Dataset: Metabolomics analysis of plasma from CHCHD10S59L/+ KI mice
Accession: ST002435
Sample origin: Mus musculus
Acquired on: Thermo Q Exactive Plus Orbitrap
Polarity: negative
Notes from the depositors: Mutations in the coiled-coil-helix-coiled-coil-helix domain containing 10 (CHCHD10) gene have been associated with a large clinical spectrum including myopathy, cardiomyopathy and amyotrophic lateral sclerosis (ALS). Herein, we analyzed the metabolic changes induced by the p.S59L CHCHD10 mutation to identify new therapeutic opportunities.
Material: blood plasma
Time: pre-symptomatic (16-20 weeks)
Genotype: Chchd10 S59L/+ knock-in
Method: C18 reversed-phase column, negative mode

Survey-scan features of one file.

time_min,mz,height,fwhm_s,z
9.60,288.956,4.8e5,5,-
9.60,370.915,3.7e5,6,1
9.60,502.948,2.8e5,5,-
9.60,244.028,1.7e5,10,-
9.61,254.067,3.3e5,3,-
9.61,99.924,9.5e5,2,-
9.61,234.077,3.0e5,9,-
9.61,355.224,2.2e5,3,-
9.62,268.156,4.0e5,3,1
9.62,263.150,2.5e5,7,-
9.62,382.235,2.1e5,2,-
9.62,167.032,2.8e5,14,-
9.62,207.066,2.5e5,3,-
9.62,230.906,2.1e5,5,-
9.63,118.926,3.9e5,3,-
9.63,255.085,3.6e5,3,-
9.63,143.107,7.1e5,3,-
9.64,242.944,1.2e6,43,-
9.64,245.140,4.4e5,7,1
9.64,378.919,2.8e5,35,-
9.64,145.050,8.9e5,4,-
9.64,180.972,6.0e5,44,-
9.64,310.931,4.7e5,41,-
9.64,304.914,2.4e5,38,-
9.64,146.938,1.9e5,60,-
9.65,248.961,6.6e5,39,-
9.65,316.948,3.8e5,7,-
9.66,118.926,3.5e5,2,-
9.66,311.162,3.1e5,4,1
9.68,113.925,7.7e5,7,-
9.68,325.214,3.3e5,3,-
9.68,463.066,2.6e5,3,-
9.68,441.084,2.4e5,2,-
9.69,361.190,8.9e5,3,1
9.69,557.218,5.1e5,3,1
9.69,278.071,4.7e5,6,-
9.69,313.177,3.7e5,3,-
9.69,329.161,3.4e5,4,-
9.69,513.319,2.8e5,2,-
9.69,253.106,2.8e5,4,-
9.69,100.932,2.8e5,1,-
9.69,388.209,2.0e5,3,-
9.69,223.074,1.8e5,3,-
9.69,225.053,9.5e5,5,1
9.69,332.020,9.2e5,5,1
9.69,267.038,4.3e5,6,-
9.69,414.153,2.9e5,3,-
9.69,245.056,2.9e5,5,-
9.69,232.127,2.4e5,4,-
9.69,496.102,2.3e5,4,-
9.69,612.824,2.2e5,3,2
9.69,400.008,2.1e5,5,-
9.69,431.123,2.0e5,3,-
9.70,287.023,3.9e5,4,-
9.70,123.080,3.0e5,4,-
9.70,213.113,2.9e5,5,-
9.70,293.041,2.2e5,5,-
9.70,270.021,2.2e5,2,-
9.70,339.038,9.2e5,6,-
9.70,428.114,8.9e5,3,1
9.70,309.005,7.1e5,5,1
9.70,169.086,5.0e5,4,-
9.70,375.203,2.3e5,2,-
9.70,197.082,1.8e5,6,-
9.70,435.131,1.0e6,4,1
9.70,318.041,5.6e5,5,-
9.70,289.023,3.4e5,5,-
9.70,645.219,2.7e5,2,-
9.70,454.239,2.7e5,4,-
9.70,343.188,2.6e5,10,-
9.70,352.978,1.7e5,3,-
9.71,131.943,5.1e5,6,-
9.71,324.055,4.1e5,5,-
9.71,348.998,3.4e5,5,-
9.71,651.236,2.5e5,2,-
9.71,509.136,2.2e5,4,-
9.71,256.119,2.2e5,9,-
9.71,667.201,1.9e5,2,-
9.71,475.013,1.8e5,6,-
9.71,513.228,8.2e5,3,-
9.71,107.049,7.3e5,2,-
9.71,175.097,2.2e5,38,-
9.72,118.926,3.5e5,8,-
9.72,181.050,3.2e5,5,-
9.72,255.073,2.9e5,5,-
9.72,304.025,2.7e5,5,-
9.72,413.042,2.6e5,7,-
9.72,295.167,2.2e5,3,-
9.73,269.036,2.2e5,5,-
9.73,514.231,1.8e5,3,-
9.73,345.055,8.7e5,7,1
9.73,272.054,3.1e5,5,-
9.74,397.094,5.4e5,4,1
9.74,101.023,2.7e5,119,-
9.74,419.076,4.2e5,4,-
9.74,318.204,3.9e5,3,-
9.74,407.025,3.1e5,6,-
9.74,361.151,2.8e5,5,-
9.74,269.140,2.8e5,3,-
9.75,145.050,8.7e5,40,-
9.75,79.956,2.5e5,2,-
9.75,258.135,1.0e6,3,-
9.76,299.162,4.1e5,10,-
9.76,244.966,2.7e5,6,-
9.77,289.166,8.4e5,3,1
9.77,188.006,4.4e5,6,-
9.77,79.956,2.4e5,4,-
9.77,384.953,2.0e5,4,-
9.77,397.004,1.9e5,5,-
9.78,353.209,5.8e5,3,1
9.78,322.982,3.8e5,6,-
9.78,146.089,1.9e5,7,-
9.78,254.101,7.3e5,5,-
9.78,190.006,2.4e5,6,-
9.79,316.965,3.6e5,6,-
9.79,271.130,2.9e5,10,-
9.79,165.978,2.5e5,20,-
9.79,213.074,2.4e5,9,-
9.79,390.970,1.7e5,5,-
9.80,270.901,4.5e5,5,-
9.80,272.898,3.5e5,5,-
9.80,226.145,2.2e5,4,-
9.80,277.106,1.9e5,4,-
9.80,255.124,1.0e6,4,1
9.80,113.925,8.4e5,5,-
9.80,162.055,2.4e5,3,-
9.81,239.090,9.4e5,4,1
9.81,259.119,7.5e5,3,1
9.81,203.128,5.0e5,4,1
9.81,271.117,4.6e5,5,1
9.81,301.061,1.8e5,4,-
9.82,307.078,2.3e5,4,-
9.82,189.113,1.9e5,6,-
9.82,225.113,2.0e5,5,-
9.82,373.190,1.2e6,3,1
9.82,295.167,5.1e5,3,1
9.83,451.208,2.2e5,4,-
9.83,280.117,1.8e5,3,-
9.85,252.070,1.8e5,3,-
9.85,265.106,7.7e5,4,1
9.85,400.209,2.7e5,5,1
9.85,152.034,2.2e5,4,-
9.86,460.213,6.0e5,4,1
9.86,146.960,5.9e5,21,-
9.86,109.028,3.0e5,14,-
9.86,211.097,8.5e5,4,1
9.86,194.045,2.9e5,3,-
9.86,433.114,1.9e5,4,1
9.87,336.144,2.3e5,3,-
9.87,359.126,6.2e5,3,1
9.88,253.015,4.7e5,6,-
9.88,173.118,6.2e5,4,1
9.88,426.204,4.7e5,3,1
9.88,372.193,3.9e5,3,-
9.90,238.109,3.1e5,4,1
9.90,387.251,4.6e5,3,1
9.90,134.060,4.2e5,3,-
9.90,178.050,3.1e5,3,-
9.90,460.319,1.9e5,3,1
9.91,376.099,2.5e5,5,1
9.91,196.134,2.2e5,5,-
9.91,308.112,1.1e6,5,1
9.91,200.129,1.9e5,10,-
9.92,297.135,4.2e5,4,1
9.93,227.129,2.3e5,5,-
9.94,386.239,4.9e5,9,-
9.94,296.148,2.0e5,4,-
9.95,443.288,3.6e5,12,1
9.95,399.251,2.9e5,3,-
9.95,375.206,2.7e5,6,-
9.95,215.092,2.1e5,7,-
9.95,118.926,3.4e5,3,-
9.95,155.070,2.1e5,3,-
9.95,575.419,1.8e5,3,1
9.95,299.198,9.7e5,3,-
9.95,199.097,4.8e5,6,-
9.95,245.103,4.3e5,4,-
9.96,255.114,2.4e5,4,-
9.96,168.139,2.0e5,3,-
9.96,245.140,1.9e5,8,-
9.96,254.101,3.3e5,3,1
9.96,425.228,2.1e5,4,-
9.96,339.229,1.9e5,9,-
9.97,185.081,8.3e5,4,1
9.97,341.209,4.8e5,3,1
9.97,280.117,3.6e5,3,1
9.97,253.070,3.4e5,3,-
9.97,237.080,2.1e5,6,-
9.97,153.055,2.0e5,4,-
9.97,257.140,3.8e5,7,1
9.97,167.107,2.0e5,5,-
9.98,375.167,6.6e5,4,1
9.98,343.224,2.5e5,3,1
9.99,340.138,2.1e5,8,-
9.99,471.181,2.8e5,8,-
10.00,118.926,3.2e5,1,-
10.01,273.171,3.4e5,6,1
10.01,395.256,5.3e5,3,1
10.02,333.183,9.4e5,3,1
10.02,225.113,7.8e5,4,1
